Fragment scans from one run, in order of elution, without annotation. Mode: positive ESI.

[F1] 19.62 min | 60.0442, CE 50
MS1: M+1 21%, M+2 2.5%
m/z|RelativeIntensity
42.0338|0.014
43.0178|0.312
60.0443|1.000

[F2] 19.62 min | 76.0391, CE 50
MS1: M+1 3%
m/z|RelativeIntensity
53.5946|0.375
56.3272|0.304
71.0220|0.267
76.0393|1.000

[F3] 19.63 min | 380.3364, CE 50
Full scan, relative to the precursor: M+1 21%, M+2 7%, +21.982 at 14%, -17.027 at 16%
m/z|RelativeIntensity
110.9335|0.867
115.4417|1.000

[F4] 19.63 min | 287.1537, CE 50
m/z|RelativeIntensity
81.0700|0.377
97.0047|0.417
177.0682|1.000
180.0811|0.897
181.0892|0.394

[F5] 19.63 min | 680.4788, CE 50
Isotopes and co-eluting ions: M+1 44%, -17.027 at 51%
m/z|RelativeIntensity
102.2636|1.000
246.6416|0.975

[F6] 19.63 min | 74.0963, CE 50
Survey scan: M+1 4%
m/z|RelativeIntensity
46.0651|0.109
74.0964|1.000

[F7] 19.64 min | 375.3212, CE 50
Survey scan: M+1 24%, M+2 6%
m/z|RelativeIntensity
63.7766|0.975
87.7330|0.894
89.1768|0.930
144.7449|1.000
292.6728|0.938
305.5777|0.998

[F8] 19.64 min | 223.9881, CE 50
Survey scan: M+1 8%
m/z|RelativeIntensity
86.8276|0.950
104.5732|0.832
116.8516|1.000

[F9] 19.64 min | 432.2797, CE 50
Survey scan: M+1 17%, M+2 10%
m/z|RelativeIntensity
50.2771|0.915
63.8121|0.738
68.7748|0.896
69.2261|0.790
85.0975|0.851
130.3026|1.000
184.1322|0.877
232.5351|0.738
242.7343|0.849

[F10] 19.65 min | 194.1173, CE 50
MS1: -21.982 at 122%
m/z|RelativeIntensity
73.0283|0.257
107.0493|0.344
135.0443|1.000
144.8324|0.258
194.1184|0.599

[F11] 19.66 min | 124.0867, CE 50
m/z|RelativeIntensity
124.0398|1.000
124.0581|0.391
124.0759|0.639
124.0864|0.521

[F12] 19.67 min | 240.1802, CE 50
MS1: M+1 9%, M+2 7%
m/z|RelativeIntensity
51.1917|0.893
51.7207|0.839
56.4255|0.790
104.2299|1.000
116.2263|0.827
155.0659|0.747

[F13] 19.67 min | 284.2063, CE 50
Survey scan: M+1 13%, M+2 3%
m/z|RelativeIntensity
75.8287|0.850
139.1306|1.000
156.1454|0.876
161.8131|0.878
194.3939|0.984

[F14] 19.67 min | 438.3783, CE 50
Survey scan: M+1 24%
m/z|RelativeIntensity
64.1516|0.760
89.0598|1.000
112.5174|0.910
136.2267|0.705
155.1149|0.777
276.2029|0.782

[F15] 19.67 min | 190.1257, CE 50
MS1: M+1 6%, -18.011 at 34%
m/z|RelativeIntensity
51.9260|1.000
54.0279|0.962
66.8951|0.963
155.0946|0.783

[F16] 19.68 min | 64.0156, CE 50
m/z|RelativeIntensity
59.7786|1.000

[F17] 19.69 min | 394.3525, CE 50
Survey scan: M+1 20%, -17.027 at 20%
m/z|RelativeIntensity
291.8934|0.899
323.2603|1.000
339.7552|0.881

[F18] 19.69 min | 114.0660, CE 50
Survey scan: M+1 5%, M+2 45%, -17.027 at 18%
m/z|RelativeIntensity
44.0495|0.805
114.0663|1.000

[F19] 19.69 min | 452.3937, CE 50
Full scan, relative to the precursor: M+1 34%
m/z|RelativeIntensity
54.4118|0.848
83.4082|0.892
89.0599|0.933
111.6801|0.929
112.5293|1.000
157.3869|0.943
338.7595|0.951
352.8318|0.898
398.5810|0.866

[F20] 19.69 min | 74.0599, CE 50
m/z|RelativeIntensity
46.0650|1.000
74.0602|0.081

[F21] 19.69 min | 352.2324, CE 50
m/z|RelativeIntensity
74.0854|0.901
196.9977|0.980
252.9832|0.952
289.1679|1.000
301.1606|0.905

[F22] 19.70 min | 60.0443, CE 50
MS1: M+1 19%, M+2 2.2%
m/z|RelativeIntensity
42.0337|0.011
43.0178|0.305
60.0443|1.000

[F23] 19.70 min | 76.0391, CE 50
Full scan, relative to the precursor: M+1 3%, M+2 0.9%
m/z|RelativeIntensity
43.8262|0.266
44.5091|0.272
76.0394|1.000

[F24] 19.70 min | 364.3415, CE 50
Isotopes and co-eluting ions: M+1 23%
m/z|RelativeIntensity
79.9581|1.000
123.5537|0.836
153.2248|0.961

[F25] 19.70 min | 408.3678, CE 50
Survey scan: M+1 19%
m/z|RelativeIntensity
52.8587|1.000
77.9104|0.900
101.4191|0.928
118.3410|0.838
131.1267|0.763
305.5343|0.866

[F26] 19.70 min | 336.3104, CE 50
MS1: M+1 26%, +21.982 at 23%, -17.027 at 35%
m/z|RelativeIntensity
67.4120|0.854
80.0158|0.834
95.3634|1.000
128.0373|0.794
136.6863|0.878

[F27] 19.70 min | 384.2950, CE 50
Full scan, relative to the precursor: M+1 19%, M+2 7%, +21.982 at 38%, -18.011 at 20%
m/z|RelativeIntensity
60.6855|0.867
90.6792|0.997
94.6125|0.926
103.9087|0.969
234.4285|0.858
270.5116|1.000

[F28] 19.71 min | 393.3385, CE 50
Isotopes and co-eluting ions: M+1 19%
m/z|RelativeIntensity
94.5273|0.272
197.6019|0.251
322.2537|1.000

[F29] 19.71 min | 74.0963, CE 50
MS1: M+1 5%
m/z|RelativeIntensity
46.0650|0.103
74.0963|1.000

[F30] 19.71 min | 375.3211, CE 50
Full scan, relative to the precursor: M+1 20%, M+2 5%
m/z|RelativeIntensity
55.0276|0.802
91.8592|0.789
107.0732|0.824
111.8642|1.000
123.0039|0.853
144.8260|0.805
193.7887|0.843
215.7650|0.854
236.8369|0.879
253.3206|0.877
273.8964|0.862
279.1108|0.832
302.2869|0.789
333.8726|0.822

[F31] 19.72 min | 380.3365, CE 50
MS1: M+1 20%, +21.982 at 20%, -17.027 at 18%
m/z|RelativeIntensity
57.6566|0.832
62.7751|1.000
64.5998|0.876
331.3602|0.854

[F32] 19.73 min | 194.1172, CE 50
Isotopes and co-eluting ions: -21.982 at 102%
m/z|RelativeIntensity
46.0780|0.152
80.3262|0.157
87.7410|0.156
135.0439|1.000
139.8102|0.182
194.1184|0.489

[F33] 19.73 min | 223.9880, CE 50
m/z|RelativeIntensity
56.8738|0.844
93.1726|0.868
93.9836|0.909
100.9272|0.916
191.4002|1.000

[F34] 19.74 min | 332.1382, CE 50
m/z|RelativeIntensity
58.0650|0.406
91.0541|1.000
240.2684|0.227

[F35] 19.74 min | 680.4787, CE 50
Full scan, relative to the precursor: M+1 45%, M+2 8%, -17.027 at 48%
m/z|RelativeIntensity
86.7181|0.741
123.1329|0.830
167.2912|1.000
259.5032|0.871
328.3768|0.972

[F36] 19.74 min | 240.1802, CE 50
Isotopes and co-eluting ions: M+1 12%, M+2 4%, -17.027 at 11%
m/z|RelativeIntensity
58.1458|0.797
113.3840|1.000
127.0308|0.878
162.1141|0.841
169.0399|0.873

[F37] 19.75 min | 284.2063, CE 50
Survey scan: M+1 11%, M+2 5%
m/z|RelativeIntensity
84.6487|0.771
92.7998|1.000
95.0266|0.803
110.7742|0.889
217.4528|0.792

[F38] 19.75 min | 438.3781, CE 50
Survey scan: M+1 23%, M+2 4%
m/z|RelativeIntensity
64.9584|0.941
68.0279|0.819
105.9854|0.854
143.8408|1.000

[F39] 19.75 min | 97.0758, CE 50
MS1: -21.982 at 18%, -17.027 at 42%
m/z|RelativeIntensity
62.7529|1.000

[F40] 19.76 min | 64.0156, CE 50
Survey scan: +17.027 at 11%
m/z|RelativeIntensity
45.4809|0.876
59.5513|1.000

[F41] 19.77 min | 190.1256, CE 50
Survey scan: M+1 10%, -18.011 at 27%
m/z|RelativeIntensity
44.6348|0.882
48.4832|0.851
57.0703|0.891
68.1351|1.000
68.5915|0.995
73.1747|0.956
127.2270|0.985
183.8765|0.936

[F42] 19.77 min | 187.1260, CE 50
m/z|RelativeIntensity
46.0652|0.771
50.9916|0.646
81.0685|0.629
119.9755|1.000
176.7853|0.683

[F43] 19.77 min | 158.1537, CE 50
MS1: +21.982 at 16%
m/z|RelativeIntensity
56.0448|0.500
91.8757|0.537
127.9539|0.518
158.1543|1.000

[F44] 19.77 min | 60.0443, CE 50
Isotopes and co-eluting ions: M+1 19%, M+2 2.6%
m/z|RelativeIntensity
43.0178|0.320
60.0443|1.000

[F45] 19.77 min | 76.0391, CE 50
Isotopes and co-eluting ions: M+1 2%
m/z|RelativeIntensity
42.5405|0.283
44.5176|0.275
45.6766|0.284
76.0393|1.000

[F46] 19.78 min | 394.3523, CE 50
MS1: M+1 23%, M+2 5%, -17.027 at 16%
m/z|RelativeIntensity
70.0895|0.921
111.0974|0.969
255.1667|1.000
339.3124|0.820

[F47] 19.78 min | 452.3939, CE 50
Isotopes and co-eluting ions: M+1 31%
m/z|RelativeIntensity
58.7664|0.926
390.8650|1.000

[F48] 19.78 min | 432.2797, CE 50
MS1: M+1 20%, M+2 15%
m/z|RelativeIntensity
59.7835|0.877
64.4692|0.714
75.7187|0.819
95.2095|0.895
95.9248|1.000
171.2546|0.837
307.3374|0.962

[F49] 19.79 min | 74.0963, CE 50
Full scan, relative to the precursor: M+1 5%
m/z|RelativeIntensity
46.0650|0.100
74.0964|1.000

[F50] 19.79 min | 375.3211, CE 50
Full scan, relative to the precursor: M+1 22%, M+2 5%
m/z|RelativeIntensity
55.9313|0.859
83.5207|0.868
88.2673|0.840
93.3543|0.906
119.0662|1.000
153.2448|0.947
197.8619|0.940
281.6707|0.903

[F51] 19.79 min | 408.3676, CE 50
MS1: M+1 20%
m/z|RelativeIntensity
52.7527|0.863
54.8862|0.842
94.5461|1.000
171.1732|0.914

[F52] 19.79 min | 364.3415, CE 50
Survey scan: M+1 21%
m/z|RelativeIntensity
58.2971|0.922
115.7588|1.000
151.8225|0.977

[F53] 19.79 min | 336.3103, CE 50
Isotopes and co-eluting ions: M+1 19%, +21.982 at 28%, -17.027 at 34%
m/z|RelativeIntensity
53.5799|0.779
64.2602|0.759
127.1907|0.736
170.3103|0.898
197.3865|1.000
209.0805|0.824
224.0241|0.868

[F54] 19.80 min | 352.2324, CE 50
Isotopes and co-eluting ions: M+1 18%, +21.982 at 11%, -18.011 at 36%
m/z|RelativeIntensity
52.0783|0.877
75.3208|0.792
152.4079|0.738
228.4223|1.000

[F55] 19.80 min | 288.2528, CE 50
m/z|RelativeIntensity
63.1272|0.740
83.0263|0.903
106.0867|1.000
129.2000|0.816

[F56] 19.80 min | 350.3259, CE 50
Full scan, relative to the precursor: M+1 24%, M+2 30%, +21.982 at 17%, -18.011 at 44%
m/z|RelativeIntensity
77.6233|0.921
89.8804|0.989
93.1176|0.805
108.6775|1.000
127.2734|0.974
178.8924|0.871

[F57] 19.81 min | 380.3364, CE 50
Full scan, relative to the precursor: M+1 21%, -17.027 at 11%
m/z|RelativeIntensity
56.1917|0.840
69.8302|0.941
98.9049|0.826
121.3078|0.860
186.0289|0.865
218.4449|0.810
292.7046|1.000

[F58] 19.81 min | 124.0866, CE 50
m/z|RelativeIntensity
42.0339|0.991
82.1172|0.262
83.0602|0.354
124.0870|1.000

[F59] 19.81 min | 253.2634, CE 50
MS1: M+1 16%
m/z|RelativeIntensity
81.0682|0.213
253.2643|1.000

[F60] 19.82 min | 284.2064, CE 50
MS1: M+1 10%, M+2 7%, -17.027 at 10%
m/z|RelativeIntensity
56.0643|1.000
56.5222|0.975
75.8562|0.897

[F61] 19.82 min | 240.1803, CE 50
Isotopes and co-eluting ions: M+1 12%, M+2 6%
m/z|RelativeIntensity
53.4723|0.896
140.5969|0.949
145.4915|0.967
151.1408|1.000

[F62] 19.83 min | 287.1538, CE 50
m/z|RelativeIntensity
76.4536|0.242
87.2871|0.229
94.9354|0.250
177.0676|0.639
180.0821|1.000

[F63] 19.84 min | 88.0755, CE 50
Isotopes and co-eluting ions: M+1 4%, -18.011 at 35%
m/z|RelativeIntensity
70.0652|0.519
88.0755|1.000

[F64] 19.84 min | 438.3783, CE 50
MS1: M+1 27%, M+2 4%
m/z|RelativeIntensity
60.7612|0.731
66.9268|0.726
69.3788|0.828
84.8002|0.708
89.0599|0.906
92.6770|0.661
117.6027|0.798
138.7855|0.695
416.6267|1.000

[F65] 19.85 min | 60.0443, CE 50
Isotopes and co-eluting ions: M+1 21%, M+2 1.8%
m/z|RelativeIntensity
42.0338|0.010
43.0178|0.302
60.0443|1.000

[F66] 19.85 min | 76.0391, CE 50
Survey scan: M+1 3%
m/z|RelativeIntensity
43.8634|0.260
43.9799|0.267
45.0682|0.259
46.4548|0.269
47.4316|0.271
51.9776|0.271
53.7001|0.276
57.6994|0.283
57.8976|0.276
58.0654|0.260
66.8677|0.258
72.8877|0.255
73.9249|0.264
76.0393|1.000

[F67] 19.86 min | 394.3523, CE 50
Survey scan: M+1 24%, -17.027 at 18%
m/z|RelativeIntensity
65.0541|0.831
94.5278|1.000
97.6548|0.799
134.0957|0.761
148.0414|0.774
300.4639|0.813

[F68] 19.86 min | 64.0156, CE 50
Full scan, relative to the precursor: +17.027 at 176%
m/z|RelativeIntensity
62.7200|1.000
63.8314|0.887

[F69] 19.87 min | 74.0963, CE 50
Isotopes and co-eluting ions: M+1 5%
m/z|RelativeIntensity
46.0651|0.110
74.0964|1.000

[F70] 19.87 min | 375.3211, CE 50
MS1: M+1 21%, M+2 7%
m/z|RelativeIntensity
51.8353|0.777
74.3320|0.808
107.1699|0.912
108.2673|0.935
150.8656|0.791
205.0579|1.000

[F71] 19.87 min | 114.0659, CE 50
m/z|RelativeIntensity
44.0494|1.000
114.0663|0.998

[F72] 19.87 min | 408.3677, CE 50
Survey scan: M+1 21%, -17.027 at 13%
m/z|RelativeIntensity
68.2331|0.766
69.4084|0.799
142.1766|0.707
244.0596|1.000

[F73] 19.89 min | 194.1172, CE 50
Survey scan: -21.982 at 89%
m/z|RelativeIntensity
58.0651|0.458
58.9023|0.186
135.0436|1.000
194.1179|0.702

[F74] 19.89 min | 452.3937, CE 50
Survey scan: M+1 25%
m/z|RelativeIntensity
89.0598|1.000
93.0187|0.639
125.0654|0.683
128.0006|0.587
281.0905|0.792

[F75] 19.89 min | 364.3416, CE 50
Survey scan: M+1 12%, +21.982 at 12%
m/z|RelativeIntensity
81.1610|0.860
90.5219|0.943
173.5613|0.798
180.9286|1.000
195.7774|0.919
276.5985|0.910

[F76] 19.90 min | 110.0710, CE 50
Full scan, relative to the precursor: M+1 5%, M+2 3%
m/z|RelativeIntensity
65.9153|0.115
110.0714|1.000

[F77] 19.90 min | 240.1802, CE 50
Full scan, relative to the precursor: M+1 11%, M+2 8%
m/z|RelativeIntensity
160.3276|0.851
192.2379|1.000
194.0073|0.753

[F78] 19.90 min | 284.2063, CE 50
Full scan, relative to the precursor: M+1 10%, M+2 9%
m/z|RelativeIntensity
66.1129|0.779
209.7820|1.000

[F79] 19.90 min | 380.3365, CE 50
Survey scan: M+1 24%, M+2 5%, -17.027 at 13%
m/z|RelativeIntensity
62.4116|0.881
72.8780|0.857
77.2535|0.909
81.1911|1.000
113.2458|0.958
119.2383|0.833
165.5719|0.970

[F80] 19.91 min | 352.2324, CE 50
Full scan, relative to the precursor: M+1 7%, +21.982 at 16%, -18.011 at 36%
m/z|RelativeIntensity
51.9595|0.784
70.4794|0.935
95.3438|1.000
104.5825|0.789
124.5195|0.958
125.4530|0.703
128.3295|0.845
131.6193|0.937
173.6726|0.908

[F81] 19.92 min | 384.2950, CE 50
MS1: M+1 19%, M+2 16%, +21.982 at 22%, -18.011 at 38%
m/z|RelativeIntensity
59.0494|1.000
107.0889|0.842
111.0136|0.783
239.7555|0.664

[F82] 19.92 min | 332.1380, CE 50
m/z|RelativeIntensity
58.0651|0.389
91.0542|1.000
240.2685|0.207

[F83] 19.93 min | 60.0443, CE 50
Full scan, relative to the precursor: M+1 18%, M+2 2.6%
m/z|RelativeIntensity
42.0337|0.010
43.0178|0.308
60.0443|1.000

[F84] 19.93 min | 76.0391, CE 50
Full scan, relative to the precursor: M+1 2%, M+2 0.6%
m/z|RelativeIntensity
47.4563|0.241
52.9560|0.250
53.1543|0.285
53.2510|0.231
76.0394|1.000

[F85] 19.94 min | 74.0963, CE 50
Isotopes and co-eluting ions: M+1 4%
m/z|RelativeIntensity
46.0651|0.116
74.0964|1.000

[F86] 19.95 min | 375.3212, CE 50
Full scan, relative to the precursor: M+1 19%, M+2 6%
m/z|RelativeIntensity
162.9324|0.884
175.8755|1.000
254.2151|0.831
299.9770|0.862

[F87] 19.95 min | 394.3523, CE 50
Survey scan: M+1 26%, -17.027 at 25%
m/z|RelativeIntensity
56.8660|0.846
122.9877|0.980
229.6888|1.000
341.5045|0.906
394.3470|0.879

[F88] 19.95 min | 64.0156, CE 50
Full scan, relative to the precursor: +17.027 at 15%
m/z|RelativeIntensity
44.3219|1.000

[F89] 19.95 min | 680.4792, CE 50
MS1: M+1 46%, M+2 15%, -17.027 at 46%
m/z|RelativeIntensity
118.8723|0.909
119.1545|1.000
248.1984|0.835
363.7517|0.962
394.9737|0.998
542.9585|0.807

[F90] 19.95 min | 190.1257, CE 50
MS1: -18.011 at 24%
m/z|RelativeIntensity
55.9579|1.000
68.0536|0.854
102.2597|0.906

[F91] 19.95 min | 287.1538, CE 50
m/z|RelativeIntensity
81.0703|0.402
97.0052|0.458
177.0670|1.000
180.0807|0.900
214.1731|0.397

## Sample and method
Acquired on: Thermo Orbitrap Exploris 240
Run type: blank
Study: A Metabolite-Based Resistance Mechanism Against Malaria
